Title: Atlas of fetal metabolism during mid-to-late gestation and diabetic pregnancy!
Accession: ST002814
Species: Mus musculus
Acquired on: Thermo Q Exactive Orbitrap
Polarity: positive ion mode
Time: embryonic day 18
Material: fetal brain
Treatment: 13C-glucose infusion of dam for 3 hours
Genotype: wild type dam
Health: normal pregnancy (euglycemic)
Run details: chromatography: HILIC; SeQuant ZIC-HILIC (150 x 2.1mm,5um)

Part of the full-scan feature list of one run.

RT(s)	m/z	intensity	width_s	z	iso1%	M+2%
1138	240.8727	4.3e4	24	-	-	-
1138	560.7239	3.9e4	55	1	21	44
1138	640.6962	3.7e4	55	1	47	42
1138	540.7402	3.4e4	31	-	-	-
1138	370.7522	3.3e4	27	-	-	-
1138	722.6788	3.3e4	31	-	-	-
1138	400.7661	2.6e4	27	-	-	-
1138	860.5917	2.5e4	44	1	31	67
1138	160.8782	2.2e4	31	-	-	-
1138	153.9572	2.2e4	93	-	-	-
1138	416.7400	2.2e4	24	-	-	-
1138	822.6357	2.2e4	44	-	-	-
1138	280.8265	1.8e4	24	-	-	-
1138	273.0722	1.8e4	41	-	-	-
1138	776.6088	1.7e4	55	-	-	-
1138	578.6957	1.6e4	51	-	-	-
1138	798.5906	1.6e4	28	-	-	-
1138	380.7822	1.5e4	21	-	-	-
1138	944.5735	1.5e4	38	-	-	-
1138	245.9780	1.4e4	38	-	-	-
1138	498.7241	1.4e4	55	-	-	-
1138	598.6792	1.3e4	58	-	-	-
1138	840.6093	1.3e4	45	-	-	-
1138	946.5712	1.3e4	41	-	-	-
1138	792.6339	1.2e4	24	-	-	-
1138	784.6476	1.2e4	27	-	-	-
1138	436.7236	1.2e4	38	-	-	-
1138	611.7010	1.1e4	51	-	-	-
1138	882.5709	1.1e4	41	-	-	-
1138	684.6910	1.1e4	31	-	-	-
1138	568.7099	1.1e4	45	-	-	-
1138	351.0976	1.1e4	34	-	-	-
1138	220.8632	1.0e4	14	-	-	-
1138	178.8646	1.0e4	13	-	-	-
1138	81.9881	1.0e4	20	-	-	-
1138	683.6917	9.9e3	38	-	-	-
1138	178.8461	9.8e3	17	-	-	-
1138	112.9311	9.7e3	90	-	-	-
1138	514.6974	9.5e3	41	-	-	-
1138	650.6875	9.3e3	48	-	-	-
1138	699.6658	9.0e3	41	-	-	-
1138	803.6247	8.7e3	21	-	-	-
1138	834.6260	8.5e3	21	-	-	-
1138	733.6694	8.0e3	20	-	-	-
1141	288.0054	1.1e5	61	1	8	17
1141	277.0936	7.4e4	79	1	15	-
1141	198.9220	6.5e4	58	-	-	-
1141	232.0394	5.1e4	72	-	-	-
1141	176.8828	4.1e4	27	-	-	-
1141	760.6352	3.7e4	55	-	-	-
1141	676.6534	3.2e4	55	-	-	-
1141	94.9197	3.0e4	24	-	-	-
1141	738.6528	2.9e4	55	-	-	-
1141	94.9049	2.6e4	24	-	-	-
1141	762.6344	2.0e4	51	-	-	-
1141	678.6516	2.0e4	51	-	-	-
1141	740.6523	1.9e4	51	1	70	86
1141	216.9085	1.7e4	75	-	-	-
1141	806.6617	1.6e4	34	-	-	-
1141	724.6783	1.6e4	34	-	-	-
1141	198.8978	1.4e4	27	-	-	-
1141	878.5646	1.3e4	48	-	-	-
1141	372.7505	1.3e4	24	-	-	-
1141	824.6345	1.2e4	51	-	-	-
1141	318.7819	1.2e4	21	-	-	-
1141	250.0631	1.1e4	38	-	-	-
1141	680.6539	1.0e4	28	-	-	-
1141	176.8873	1.0e4	14	-	-	-
1141	652.6909	1.0e4	38	-	-	-
1141	778.6077	9.8e3	48	-	-	-
1141	351.1298	9.3e3	86	-	-	-
1141	250.0054	9.2e3	28	-	-	-
1141	180.8770	9.2e3	14	-	-	-
1141	350.0055	9.2e3	55	-	-	-
1141	154.9173	8.7e3	69	-	-	-
1141	239.1479	8.1e3	188	-	-	-
1141	633.7142	8.0e3	38	-	-	-
1141	783.6479	7.6e3	24	-	-	-
1145	137.9797	3.6e4	97	-	-	-
1145	172.9187	3.3e4	79	-	-	-
1145	576.6975	2.7e4	55	-	-	-
1145	94.9406	1.7e4	21	-	-	-
1145	838.6092	1.5e4	51	-	-	-
1145	691.6793	1.2e4	31	-	-	-
1145	962.5455	1.0e4	31	-	-	-
1145	610.7017	1.0e4	41	-	-	-
1145	710.6568	1.0e4	45	-	-	-
1145	693.6779	1.0e4	24	-	-	-
1145	200.9205	9.6e3	41	-	-	-
1145	139.9774	9.1e3	83	-	-	-
1145	842.6108	8.4e3	45	-	-	-
1145	614.6526	8.0e3	41	-	-	-
1145	180.9852	7.0e3	27	-	-	-
1148	960.5476	1.0e4	45	-	-	-
1148	700.6648	1.0e4	51	-	-	-
1148	800.5875	9.4e3	48	-	-	-
1148	668.6653	7.9e3	38	-	-	-
1151	619.6876	1.3e4	35	-	-	-
1151	157.9790	1.3e4	86	-	-	-
1151	250.0364	1.0e4	69	-	-	-
1155	618.6883	8.7e3	45	-	-	-
1158	250.0633	9.1e3	31	-	-	-
1165	200.2002	5.0e3	21	-	-	-
1169	599.7106	6.1e3	28	-	-	-
1169	118.0905	4.9e3	14	-	-	-
1169	150.0261	4.6e3	27	-	-	-
1172	336.8089	2.3e4	38	-	-	-
1172	212.1740	2.2e4	31	-	-	-
1172	536.6658	8.8e3	27	-	-	-
1172	279.0918	8.0e3	125	-	-	-
1172	374.7739	6.7e3	24	-	-	-
1172	500.6991	6.3e3	20	-	-	-
1176	418.7542	1.4e4	34	-	-	-
1176	228.8845	6.6e3	31	-	-	-
1176	134.0806	5.7e3	70	-	-	-
1176	99.0554	5.6e3	69	-	-	-
1176	164.1357	5.4e3	177	-	-	-
1179	254.8638	3.0e4	41	-	-	-
1179	212.1251	2.7e4	24	-	-	-
1179	280.8432	6.4e3	27	-	-	-
1182	290.8307	1.9e4	34	-	-	-
1182	372.7762	1.6e4	38	-	-	-
1182	454.7223	1.2e4	34	-	-	-
1182	387.9613	8.8e3	52	-	-	-
1182	292.8289	8.5e3	34	-	-	-
1182	456.7200	7.2e3	20	-	-	-
1182	402.7808	6.8e3	34	-	-	-
1182	232.1171	4.8e3	28	-	-	-
1186	234.8643	2.9e4	38	-	-	-
1186	250.8423	2.5e4	41	-	-	-
1186	163.0288	2.0e4	222	-	-	-
1186	332.7872	1.3e4	38	-	-	-
1186	212.8510	1.3e4	38	-	-	-
1186	520.6919	9.9e3	38	-	-	-
1186	236.8624	9.8e3	38	-	-	-
1186	358.8000	7.0e3	17	-	-	-
1186	376.8011	6.5e3	14	-	-	-
1186	252.8401	6.3e3	21	-	-	-
1186	440.7454	5.3e3	17	-	-	-
1186	135.0800	5.2e3	177	-	-	-
1186	193.1428	4.8e3	67	-	-	-
1189	320.8353	1.3e4	41	-	-	-
1189	174.8953	1.3e4	45	-	-	-
1189	438.7484	1.3e4	38	-	-	-
1189	332.8403	1.1e4	31	-	-	-
1189	406.8383	7.1e3	21	-	-	-
1189	276.8551	6.7e3	17	-	-	-
1189	504.7181	6.3e3	14	-	-	-
1193	152.9196	3.1e4	82	-	-	-
1193	194.8762	2.7e4	82	-	-	-
1193	274.8571	2.4e4	24	-	-	-
1193	356.8021	1.6e4	38	-	-	-
1193	250.8957	1.0e4	35	-	-	-
1193	366.8202	9.2e3	18	-	-	-
1193	371.9875	7.3e3	24	-	-	-
1193	212.9110	7.1e3	21	-	-	-
1193	628.7324	6.1e3	14	-	-	-
1193	235.9021	6.0e3	24	-	-	-
1193	118.0904	4.1e3	49	-	-	-
1193	118.0998	4.0e3	24	-	-	-
1196	218.8907	3.7e4	24	1	17	35
1196	238.8901	2.3e4	31	-	-	-
1196	196.8775	1.4e4	28	-	-	-
1196	316.8140	1.4e4	31	-	-	-
1196	328.8642	1.2e4	28	-	-	-
1196	211.9564	1.1e4	36	-	-	-
1196	422.7739	1.1e4	24	-	-	-
1196	306.8826	1.0e4	28	-	-	-
1196	200.9346	9.8e3	32	-	-	-
1196	244.8825	9.7e3	31	-	-	-
1196	410.8177	9.1e3	14	-	-	-
1196	428.8200	9.0e3	21	-	-	-
1196	316.8667	8.4e3	21	-	-	-
1196	282.8795	6.4e3	17	-	-	-
1196	294.8846	6.3e3	17	-	-	-
1196	516.8406	6.2e3	18	-	-	-
1196	342.8261	5.8e3	34	-	-	-
1196	218.0413	5.7e3	28	-	-	-
1200	266.8644	2.7e4	28	-	-	-
1200	142.0260	2.5e4	66	-	-	-
1200	234.8688	2.2e4	25	-	-	-
1200	258.8832	1.9e4	28	-	-	-
1200	146.9250	1.6e4	39	-	-	-
1200	300.8399	1.3e4	25	-	-	-
1200	394.8441	1.0e4	25	-	-	-
1200	235.9559	1.0e4	46	-	-	-
1200	244.9241	8.7e3	36	-	-	-
1200	212.9402	7.4e3	28	-	-	-
1200	406.7997	6.3e3	14	-	-	-
1200	350.8463	6.2e3	14	-	-	-
1200	372.8616	6.0e3	14	-	-	-
1200	113.0708	5.7e3	153	-	-	-
1200	152.9231	5.4e3	21	-	-	-
1200	118.0497	5.3e3	70	-	-	-
1200	138.9805	4.3e3	18	-	-	-
1200	232.1897	4.2e3	21	-	-	-
1203	209.0681	6.5e4	83	1	8	-
1203	136.9457	2.8e4	39	-	-	-
1203	156.9449	2.8e4	36	-	-	-
1203	178.9023	2.2e4	39	-	-	-
